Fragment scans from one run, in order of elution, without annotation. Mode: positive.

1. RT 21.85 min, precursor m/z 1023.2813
1005.477|999 / 992.434|770 / 1006.365|702 / 963.807|693 / 1008.992|492 / 985.252|466 / 895.709|412 / 678.462|321 / 932.124|319 / 920.790|314 / 989.935|313 / 962.576|283 / 938.846|265 / 845.448|257 / 856.100|255 / 871.694|255 / 941.559|248 / 960.863|235 / 935.109|226 / 909.385|220 / 954.229|214 / 979.977|207 / 949.023|205 / 981.873|201 / 864.055|185 / 447.326|180 / 994.958|170 / 473.409|168

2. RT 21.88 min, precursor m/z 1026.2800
937.991|999 / 965.946|909 / 1007.993|802 / 941.276|576 / 963.950|558 / 355.117|483 / 811.501|402 / 855.760|399 / 990.571|388 / 967.282|377 / 356.127|368 / 805.503|344 / 798.272|331 / 953.055|320 / 513.423|278 / 865.777|271 / 692.411|267 / 563.137|255 / 949.265|254 / 803.954|217 / 994.794|203 / 951.588|192 / 858.784|189 / 678.350|180 / 371.394|179 / 841.528|169 / 783.254|164 / 825.646|145

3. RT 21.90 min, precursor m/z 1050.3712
1033.914|999 / 966.126|768 / 1032.982|624 / 991.933|575 / 993.721|420 / 702.873|399 / 851.673|379 / 803.490|299 / 966.828|275 / 963.687|273 / 991.050|266 / 623.140|241 / 643.670|236 / 977.806|207 / 719.864|192 / 311.267|191 / 733.436|189 / 990.144|189 / 861.722|187 / 937.498|184 / 1015.255|181 / 817.318|180 / 309.322|176 / 638.612|174 / 355.156|171 / 1021.367|162 / 393.183|160 / 859.942|158

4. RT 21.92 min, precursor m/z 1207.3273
1173.143|999 / 340.981|554 / 1170.995|495 / 429.105|347 / 564.121|325 / 446.112|301 / 429.967|290 / 414.867|245 / 713.236|242 / 935.109|230 / 503.123|188 / 637.044|176 / 534.019|142 / 655.068|135 / 267.037|120 / 489.769|113 / 356.034|111 / 562.783|108 / 416.005|108 / 431.175|100 / 281.021|100 / 267.976|95 / 343.368|95 / 1168.643|92 / 638.235|90 / 1063.975|88 / 367.082|87 / 505.212|86

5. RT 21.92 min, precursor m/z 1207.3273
1156.688|999 / 429.203|971 / 653.185|709 / 579.210|628 / 475.060|574 / 430.095|472 / 372.300|452 / 341.189|447 / 638.222|434 / 1122.827|434 / 550.108|429 / 355.066|426 / 342.123|412 / 265.190|400 / 1037.350|388 / 1172.373|384 / 1170.676|306 / 503.178|283 / 281.319|276 / 1169.763|271 / 504.200|247 / 1056.686|244 / 1171.638|237 / 445.254|236 / 415.091|235 / 356.152|224 / 1188.820|197 / 711.101|149

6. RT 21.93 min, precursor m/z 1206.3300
429.055|999 / 354.966|499 / 503.113|306 / 340.975|303 / 401.085|231 / 1171.085|202 / 502.119|186 / 444.912|184 / 415.038|180 / 637.548|176 / 741.685|165 / 801.216|164 / 1168.365|160 / 711.144|155 / 949.364|149 / 1169.229|137 / 563.021|135 / 371.043|126 / 1121.600|122 / 636.939|122 / 488.943|119 / 985.099|111 / 1058.027|104 / 873.021|97 / 623.166|89 / 794.854|86 / 588.009|83 / 885.673|82

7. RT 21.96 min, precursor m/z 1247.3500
963.342|999 / 1187.391|756 / 1200.641|611 / 1173.990|559 / 1199.617|559 / 1164.300|542 / 1189.057|536 / 655.606|520 / 919.571|498 / 945.648|453 / 1032.148|390 / 1217.644|390 / 1188.231|371 / 671.672|369 / 1127.974|368 / 742.767|317 / 1019.357|315 / 913.504|307 / 1115.856|303 / 1228.820|291 / 1229.858|280 / 1178.990|252 / 1194.039|246 / 1162.379|212 / 1210.806|207 / 1146.226|190 / 752.442|160 / 1113.701|158

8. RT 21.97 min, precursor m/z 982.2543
355.071|999 / 281.051|447 / 285.009|289 / 266.998|280 / 341.019|252 / 299.061|221 / 359.028|184 / 223.065|159 / 225.045|137 / 775.654|112 / 331.775|98 / 762.811|94 / 772.133|93 / 864.394|91 / 701.941|89 / 885.320|89 / 284.309|89 / 756.566|88 / 437.538|85 / 118.134|79 / 111.921|70

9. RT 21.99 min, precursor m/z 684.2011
341.017|999 / 355.070|675 / 359.028|666 / 221.084|454 / 429.088|421 / 149.045|273 / 225.043|252 / 281.051|194 / 285.010|158 / 400.984|154 / 239.095|135 / 299.062|113 / 266.999|99 / 147.065|91 / 207.032|88 / 475.003|75 / 223.064|61 / 418.995|46 / 295.104|40 / 415.037|35

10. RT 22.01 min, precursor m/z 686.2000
343.015|999 / 341.018|812 / 361.026|748 / 221.084|641 / 357.067|635 / 359.029|599 / 355.070|532 / 431.086|496 / 342.018|464 / 149.045|454 / 225.043|344 / 360.029|326 / 356.071|317 / 223.080|208 / 281.051|205 / 429.089|197 / 402.984|196 / 430.089|172 / 222.085|159 / 285.010|157 / 239.095|156 / 207.033|153 / 147.065|144 / 299.062|138 / 227.039|125 / 283.048|123 / 477.001|110 / 287.007|107

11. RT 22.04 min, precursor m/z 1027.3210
965.321|999 / 502.962|775 / 429.028|639 / 280.953|618 / 505.081|547 / 964.516|440 / 429.986|424 / 504.069|366 / 998.834|328 / 341.007|322 / 1009.746|266 / 355.005|257 / 371.178|250 / 938.761|241 / 282.123|223 / 943.594|201 / 357.131|193 / 431.025|183 / 982.682|182 / 967.742|163 / 900.887|150 / 893.167|142 / 781.604|132 / 875.855|129 / 702.677|125 / 1019.813|123 / 963.398|118 / 359.018|112

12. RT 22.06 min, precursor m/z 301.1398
301.144|999 / 283.173|146 / 273.134|114 / 241.248|74 / 255.275|53 / 150.933|52 / 259.159|48 / 187.202|42 / 284.203|39 / 256.993|38 / 245.089|34 / 242.131|33 / 113.085|31 / 193.192|30 / 122.041|27 / 183.060|27 / 123.116|26 / 139.146|23 / 203.255|21 / 176.944|20 / 197.102|20 / 243.099|17 / 227.045|17 / 205.070|16 / 266.264|14 / 231.270|14 / 137.030|13 / 99.018|13

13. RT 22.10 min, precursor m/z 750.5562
663.427|999 / 732.606|594 / 665.330|369 / 690.532|322 / 741.457|274 / 733.575|271 / 692.409|211 / 687.303|202 / 715.639|160 / 731.639|159 / 664.646|145 / 689.754|141 / 720.580|130 / 607.306|115 / 520.238|112 / 704.134|98 / 645.304|92 / 691.454|90 / 560.422|89 / 723.169|78 / 669.552|77 / 714.688|77 / 539.332|73 / 707.498|72 / 705.140|72 / 706.862|69 / 742.116|69 / 444.243|62

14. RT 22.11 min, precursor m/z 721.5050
661.386|999 / 703.656|750 / 636.242|567 / 702.925|481 / 694.571|349 / 685.583|337 / 704.598|310 / 647.397|156 / 662.583|151 / 585.221|129 / 663.423|126 / 465.390|126 / 603.620|125 / 665.422|102 / 600.890|100 / 591.334|99 / 633.632|99 / 637.032|94 / 371.175|84 / 632.537|84 / 517.282|82 / 535.555|82 / 493.334|79 / 674.884|78 / 593.452|76 / 675.726|75 / 435.358|75 / 543.519|72

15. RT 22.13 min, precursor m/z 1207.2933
1173.177|999 / 638.140|374 / 1156.844|374 / 565.027|349 / 1189.824|349 / 713.126|332 / 429.039|320 / 711.211|287 / 491.025|274 / 475.989|260 / 935.046|255 / 729.041|254 / 547.217|228 / 356.181|224 / 639.089|219 / 402.047|204 / 564.141|198 / 489.023|197 / 1113.952|194 / 490.137|190 / 355.068|189 / 802.959|185 / 430.029|177 / 341.052|175 / 1123.474|173 / 475.041|166 / 505.030|166 / 417.033|163

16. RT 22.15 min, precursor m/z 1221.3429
1186.244|999 / 429.065|358 / 1185.217|240 / 430.155|219 / 355.067|203 / 280.997|159 / 356.122|151 / 371.080|133 / 342.050|130 / 503.128|111 / 504.056|106 / 341.055|101 / 324.894|57 / 1184.085|55 / 518.935|46 / 948.185|44 / 358.991|40 / 1170.135|38 / 325.976|34 / 339.086|30

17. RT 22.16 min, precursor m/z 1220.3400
1185.035|999 / 429.056|543 / 354.955|421 / 340.940|282 / 502.971|247 / 280.941|161 / 1183.921|143 / 445.106|135 / 324.968|112 / 371.126|98 / 1169.159|80 / 415.087|75 / 358.957|44 / 266.940|31 / 519.060|31

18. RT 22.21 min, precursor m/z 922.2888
355.070|999 / 341.017|453 / 285.010|346 / 281.051|304 / 359.029|297 / 299.062|209 / 266.999|201 / 149.045|128 / 225.043|112 / 223.063|110 / 429.088|97 / 207.033|43 / 371.099|37 / 415.037|35 / 324.988|33 / 147.065|31 / 221.084|30

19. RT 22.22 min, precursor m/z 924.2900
355.070|999 / 357.067|512 / 341.017|403 / 285.010|403 / 281.050|363 / 356.070|350 / 359.027|339 / 299.061|270 / 342.019|201 / 361.026|196 / 266.998|181 / 343.015|180 / 223.064|139 / 149.045|123 / 282.053|115 / 300.062|108 / 360.029|101 / 287.005|87 / 225.042|83 / 268.998|78 / 268.001|78 / 431.100|76 / 383.776|74 / 658.455|73 / 865.925|69 / 459.887|63 / 662.333|63 / 612.207|59

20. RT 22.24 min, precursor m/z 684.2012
341.018|999 / 355.070|664 / 359.029|662 / 221.084|442 / 429.088|408 / 149.045|270 / 225.043|237 / 281.051|171 / 285.010|156 / 400.984|152 / 239.095|128 / 299.062|112 / 207.032|96 / 266.999|86 / 147.066|73 / 475.003|68 / 223.064|68 / 418.995|45 / 415.036|40 / 295.103|36 / 167.055|34 / 489.055|31

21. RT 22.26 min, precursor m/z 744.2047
281.051|999 / 341.018|753 / 299.062|659 / 149.045|591 / 415.037|577 / 359.029|512 / 221.084|467 / 355.070|458 / 225.043|253 / 429.089|185 / 147.066|182 / 344.977|148 / 326.966|141 / 239.095|140 / 285.010|134 / 207.032|89 / 167.056|69 / 475.003|69 / 266.999|66 / 400.986|51 / 223.064|32 / 295.102|31

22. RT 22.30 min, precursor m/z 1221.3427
1186.702|999 / 429.124|428 / 1178.849|283 / 505.182|250 / 504.042|198 / 341.903|189 / 1162.202|171 / 503.093|128 / 281.131|126 / 1187.604|121 / 354.988|88 / 1170.281|75 / 371.134|73 / 302.156|66 / 267.063|64 / 282.226|47 / 356.159|33

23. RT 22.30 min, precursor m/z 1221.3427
1186.179|999 / 503.107|307 / 281.033|250 / 356.164|234 / 430.161|220 / 1185.221|215 / 355.048|196 / 428.947|136 / 504.163|119 / 371.029|95 / 340.997|91 / 947.193|82 / 373.160|76 / 267.229|74 / 251.003|73 / 342.132|70 / 739.569|59 / 415.119|58 / 962.678|57 / 445.371|55 / 266.011|49 / 667.088|47 / 327.222|44 / 359.107|39

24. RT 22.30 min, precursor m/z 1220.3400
1184.605|999 / 429.075|778 / 1185.255|745 / 355.103|703 / 1173.723|362 / 1135.751|357 / 1183.857|258 / 945.373|228 / 963.392|226 / 266.905|184 / 519.050|178 / 1169.560|164 / 445.121|154 / 503.270|153 / 371.216|141 / 281.142|121 / 1100.305|114 / 473.569|78 / 1159.947|52 / 325.253|48 / 341.113|34

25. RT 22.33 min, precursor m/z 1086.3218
1037.967|999 / 354.979|742 / 429.035|483 / 503.022|460 / 280.973|393 / 356.011|365 / 1052.091|330 / 504.069|287 / 429.990|261 / 340.906|158 / 266.967|114 / 576.964|95 / 445.077|95 / 268.905|85 / 520.143|68 / 446.152|64 / 358.899|57 / 298.952|55 / 577.917|55 / 1036.600|54 / 370.940|50 / 282.030|47 / 1021.430|42 / 341.933|40 / 1022.321|39 / 326.059|37 / 1068.937|37

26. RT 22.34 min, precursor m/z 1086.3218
354.953|999 / 1037.057|942 / 428.990|673 / 502.999|557 / 1051.094|359 / 280.913|266 / 340.969|216 / 1035.996|201 / 576.959|170 / 444.966|131 / 371.080|129 / 266.868|98 / 518.917|85 / 325.015|78 / 1034.856|77 / 358.981|59 / 268.981|56 / 1049.961|47 / 264.966|45 / 798.872|34 / 1021.069|33 / 415.073|32 / 299.060|32 / 295.072|32

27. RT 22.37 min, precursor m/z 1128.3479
864.179|999 / 1070.988|759 / 828.798|754 / 998.727|734 / 907.722|706 / 589.227|603 / 351.119|589 / 770.754|476 / 780.858|364 / 877.525|363 / 1067.794|357 / 1093.612|351 / 957.875|321 / 1069.719|293 / 937.866|291 / 912.061|256 / 955.845|215 / 1075.854|204 / 993.731|203 / 563.940|172 / 1111.823|169 / 415.095|165 / 522.444|160 / 795.163|158 / 882.775|150 / 1044.672|149 / 1110.775|147 / 992.406|134

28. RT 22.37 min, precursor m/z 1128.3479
471.136|999 / 1013.538|905 / 1034.593|826 / 1092.886|628 / 1053.772|620 / 653.485|607 / 827.498|477 / 1110.796|457 / 797.680|443 / 1039.877|385 / 1070.547|383 / 815.275|346 / 995.875|344 / 1111.872|339 / 1076.779|326 / 739.030|316 / 923.767|307 / 825.772|284 / 1056.613|282 / 1072.371|266 / 708.820|234 / 1038.107|231 / 1067.798|220 / 1110.059|203 / 577.324|199 / 687.252|196 / 1075.085|192 / 1069.017|191

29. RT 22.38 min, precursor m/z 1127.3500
1109.056|999 / 1109.941|740 / 1067.281|390 / 1009.868|248 / 996.788|240 / 736.562|217 / 1040.860|200 / 953.825|198 / 1042.135|182 / 839.546|174 / 1076.644|170 / 1052.664|166 / 703.633|162 / 883.960|157 / 772.687|154 / 957.693|149 / 1105.631|149 / 815.469|147 / 406.213|137 / 1077.843|133 / 966.627|130 / 732.654|123 / 891.197|121 / 1075.695|119 / 941.041|119 / 585.592|110 / 809.663|109 / 719.489|102

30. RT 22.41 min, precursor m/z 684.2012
341.018|999 / 355.070|678 / 359.029|652 / 221.084|463 / 429.088|421 / 225.043|277 / 149.045|255 / 281.051|193 / 400.984|159 / 285.010|153 / 239.095|139 / 299.062|120 / 207.032|95 / 147.066|90 / 266.999|87 / 475.003|78 / 223.064|66 / 418.996|52 / 415.038|34 / 295.102|33 / 167.055|33 / 569.402|31

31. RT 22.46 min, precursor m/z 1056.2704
354.997|999 / 371.054|629 / 444.983|516 / 355.997|463 / 446.040|404 / 341.020|376 / 428.968|358 / 372.001|357 / 430.006|349 / 280.976|280 / 342.057|227 / 266.979|221 / 1022.088|212 / 1039.685|197 / 997.271|196 / 1038.739|187 / 518.947|170 / 520.080|169 / 503.092|137 / 282.105|119 / 268.007|116 / 324.972|116 / 358.913|112 / 504.108|110 / 268.936|65 / 299.075|65 / 936.846|63 / 250.974|62

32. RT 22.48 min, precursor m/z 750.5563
732.567|999 / 663.425|899 / 690.480|484 / 692.458|450 / 733.515|430 / 665.360|384 / 731.758|379 / 687.472|343 / 664.683|290 / 715.431|233 / 689.406|202 / 629.525|189 / 691.473|175 / 666.324|154 / 428.140|151 / 618.757|144 / 709.127|129 / 673.430|129 / 714.469|122 / 707.383|115 / 493.324|109 / 682.403|109 / 603.480|105 / 607.475|101 / 674.641|99 / 645.705|97 / 461.319|93 / 669.537|88

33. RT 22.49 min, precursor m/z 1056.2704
355.015|999 / 371.017|766 / 445.124|589 / 429.013|504 / 340.945|328 / 280.974|235 / 1038.711|210 / 266.985|177 / 502.989|175 / 1021.147|172 / 1037.757|155 / 519.045|150 / 995.933|129 / 324.958|122 / 997.868|105 / 971.094|100 / 358.902|84 / 250.923|82 / 285.017|76 / 1019.963|62 / 981.898|60 / 297.038|59 / 298.992|59 / 415.099|59 / 995.008|52 / 1013.787|49 / 592.905|45 / 268.996|42

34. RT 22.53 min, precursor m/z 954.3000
237.079|999 / 238.080|248 / 239.076|183 / 223.064|58 / 311.098|47 / 163.060|41 / 207.069|31

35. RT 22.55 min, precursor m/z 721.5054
661.157|999 / 703.607|873 / 636.256|458 / 704.447|332 / 694.626|276 / 702.578|252 / 685.576|235 / 675.681|169 / 663.388|152 / 591.325|140 / 658.048|120 / 677.376|104 / 643.671|88 / 691.266|88 / 647.320|87 / 662.344|81 / 193.178|77 / 712.393|72 / 595.420|68 / 531.228|67 / 521.020|67 / 659.054|65 / 639.492|60 / 373.132|60 / 479.170|59 / 343.254|58 / 605.465|56 / 255.050|56

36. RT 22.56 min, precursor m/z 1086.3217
355.101|999 / 1069.075|827 / 1002.309|824 / 1069.947|723 / 1052.211|692 / 1027.082|593 / 771.787|489 / 1027.922|458 / 869.749|429 / 814.315|421 / 1051.093|367 / 428.901|342 / 770.007|336 / 1026.236|330 / 504.173|320 / 877.875|318 / 833.706|307 / 1038.235|304 / 1057.854|297 / 916.090|295 / 955.705|281 / 356.016|277 / 685.624|266 / 985.701|262 / 503.081|236 / 392.278|229 / 265.135|229 / 998.887|225

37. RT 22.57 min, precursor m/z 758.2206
281.051|999 / 341.018|717 / 299.062|644 / 415.037|602 / 149.045|575 / 359.029|495 / 221.084|487 / 355.070|472 / 225.043|269 / 429.088|194 / 147.066|191 / 344.976|138 / 239.095|137 / 326.966|122 / 285.010|115 / 207.032|97 / 475.003|81 / 167.055|69 / 266.999|68 / 400.985|51 / 503.107|44 / 223.064|36 / 295.103|31

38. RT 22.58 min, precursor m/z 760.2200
281.051|999 / 149.045|880 / 299.061|649 / 221.084|631 / 341.017|545 / 417.034|510 / 343.015|442 / 283.048|441 / 359.028|420 / 282.051|364 / 415.037|360 / 355.070|357 / 301.059|331 / 342.018|324 / 225.043|311 / 361.026|309 / 357.067|287 / 147.066|267 / 416.037|263 / 300.062|241 / 356.070|198 / 360.029|193 / 239.095|179 / 431.086|150 / 222.085|147 / 223.080|146 / 207.032|130 / 344.976|119

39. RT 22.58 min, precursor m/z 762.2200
149.045|999 / 283.048|927 / 343.015|785 / 281.051|753 / 301.059|618 / 417.034|577 / 221.084|570 / 282.051|544 / 299.061|534 / 361.026|497 / 357.067|478 / 223.080|406 / 341.017|376 / 151.041|357 / 419.032|350 / 300.061|342 / 147.065|340 / 418.034|328 / 342.018|310 / 225.043|306 / 344.015|281 / 284.048|272 / 227.039|246 / 356.070|228 / 222.085|227 / 416.037|226 / 355.069|219 / 362.026|218

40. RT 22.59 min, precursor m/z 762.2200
505.084|999 / 283.062|961 / 507.083|916 / 281.055|788 / 506.095|767 / 282.094|637 / 431.083|636 / 433.065|381 / 432.067|361 / 284.054|319 / 504.158|300 / 430.092|223 / 301.044|213 / 357.070|206 / 285.053|193 / 343.015|190 / 298.961|165 / 503.058|147 / 429.071|119 / 300.002|107 / 342.110|98 / 417.005|92 / 355.076|92 / 356.103|91 / 302.046|84 / 359.088|83 / 358.176|81 / 745.222|76

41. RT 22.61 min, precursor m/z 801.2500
741.264|999 / 503.104|908 / 502.406|589 / 700.470|574 / 783.835|487 / 459.371|468 / 708.562|451 / 488.805|363 / 739.848|358 / 742.168|337 / 337.135|319 / 457.457|312 / 445.203|298 / 729.365|254 / 701.188|229 / 592.010|221 / 493.359|180 / 413.269|158 / 571.201|156 / 716.140|105 / 743.486|77

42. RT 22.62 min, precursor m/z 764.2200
282.984|999 / 507.043|976 / 508.050|613 / 506.040|550 / 432.994|547 / 283.974|542 / 509.025|506 / 284.995|447 / 432.007|426 / 282.006|416 / 280.992|386 / 505.041|382 / 430.997|329 / 434.011|268 / 300.980|175 / 434.992|174 / 302.002|146 / 342.945|144 / 359.001|139 / 344.941|127 / 286.006|127 / 343.940|120 / 357.009|120 / 303.014|99 / 504.080|95 / 746.933|93 / 430.023|92 / 299.961|90

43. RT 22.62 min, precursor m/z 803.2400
742.952|999 / 785.437|945 / 670.420|712 / 743.791|602 / 714.762|567 / 787.559|437 / 745.365|379 / 574.401|300 / 774.369|289 / 768.777|277 / 732.786|271 / 197.091|269 / 573.454|242 / 788.625|233 / 499.305|225 / 589.557|197 / 719.308|196 / 281.079|192 / 485.457|191 / 768.110|182 / 460.697|179 / 731.700|162 / 741.607|149 / 445.277|145 / 750.377|142 / 455.230|137 / 483.281|121 / 674.543|121

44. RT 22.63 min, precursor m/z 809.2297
749.383|999 / 790.621|883 / 791.693|821 / 673.395|645 / 750.471|585 / 724.084|509 / 748.414|507 / 773.681|470 / 772.560|359 / 751.641|301 / 688.483|284 / 687.593|264 / 489.435|263 / 778.629|257 / 660.745|208 / 731.530|206 / 417.193|204 / 227.119|199 / 678.275|194 / 763.680|192 / 509.464|191 / 765.458|188 / 638.979|188 / 779.787|184 / 475.374|173 / 721.249|172 / 714.357|171 / 565.840|163

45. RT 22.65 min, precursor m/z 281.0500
263.229|999 / 267.041|935 / 207.095|633 / 265.089|536 / 235.185|274 / 206.109|245 / 193.101|187 / 245.126|151 / 205.168|150 / 239.108|144 / 236.266|131 / 179.164|126 / 96.943|113 / 233.838|99 / 123.018|96 / 195.156|82 / 146.925|79 / 169.203|77 / 223.076|69 / 222.176|66 / 255.086|66 / 99.007|64 / 125.105|61 / 248.182|59 / 135.090|57 / 151.003|52

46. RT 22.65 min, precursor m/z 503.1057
149.045|999 / 281.051|963 / 299.062|606 / 415.037|559 / 344.976|398 / 147.066|331 / 326.966|292 / 221.084|266 / 341.017|241 / 359.029|163 / 167.055|120 / 239.095|82

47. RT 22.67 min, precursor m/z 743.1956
725.606|999 / 473.344|487 / 724.609|372 / 708.463|281 / 683.563|260 / 461.182|242 / 685.499|240 / 491.412|221 / 489.188|176 / 707.572|148 / 712.581|127 / 627.425|91 / 629.665|90 / 459.153|86 / 237.020|80 / 682.643|72 / 597.448|70 / 735.007|69 / 479.223|66 / 613.500|65 / 731.484|63 / 642.544|63 / 713.520|59 / 689.513|57 / 551.354|55 / 469.314|54 / 701.622|51 / 309.361|49

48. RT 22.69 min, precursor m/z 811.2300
793.616|999 / 792.700|991 / 794.499|532 / 767.713|445 / 711.860|422 / 737.643|385 / 753.562|351 / 807.019|325 / 733.569|322 / 599.488|290 / 699.430|268 / 775.700|263 / 736.822|233 / 768.389|232 / 751.646|229 / 764.452|227 / 253.155|200 / 781.821|199 / 675.239|191 / 222.263|181 / 647.857|177 / 623.540|161 / 778.490|154 / 476.385|150 / 287.120|142 / 592.600|140 / 621.332|135 / 479.511|134

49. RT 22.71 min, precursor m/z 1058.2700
371.075|999 / 355.027|839 / 357.089|660 / 445.147|651 / 447.043|528 / 356.013|452 / 446.107|422 / 429.048|375 / 340.953|367 / 372.091|348 / 373.110|320 / 266.983|244 / 431.035|231 / 268.992|226 / 281.167|218 / 430.090|213 / 1039.930|209 / 342.111|170 / 519.139|168 / 325.081|162 / 521.095|162 / 282.040|157 / 267.922|151 / 520.123|147 / 342.961|120 / 326.008|116 / 973.200|114 / 250.993|105

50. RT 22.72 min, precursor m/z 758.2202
281.051|999 / 341.017|756 / 299.061|661 / 149.045|612 / 415.037|580 / 359.028|509 / 221.084|493 / 355.070|490 / 225.043|269 / 429.088|183 / 147.066|182 / 344.976|141 / 239.095|135 / 326.966|121 / 285.010|113 / 207.032|98 / 167.055|80 / 266.998|65 / 475.004|59 / 400.984|56 / 503.105|41 / 223.064|37 / 295.104|32

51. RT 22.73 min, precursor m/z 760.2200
281.051|999 / 149.045|901 / 299.062|723 / 221.084|563 / 341.017|560 / 417.034|527 / 283.048|490 / 343.016|462 / 282.051|407 / 357.067|348 / 355.071|344 / 415.036|344 / 301.058|341 / 225.043|336 / 359.029|335 / 147.066|330 / 361.026|298 / 342.018|297 / 300.063|264 / 416.037|223 / 356.071|205 / 360.029|196 / 431.087|154 / 222.084|151 / 167.056|140 / 239.095|139 / 429.086|129 / 207.032|121

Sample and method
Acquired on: LTQ Velos ETD
Sample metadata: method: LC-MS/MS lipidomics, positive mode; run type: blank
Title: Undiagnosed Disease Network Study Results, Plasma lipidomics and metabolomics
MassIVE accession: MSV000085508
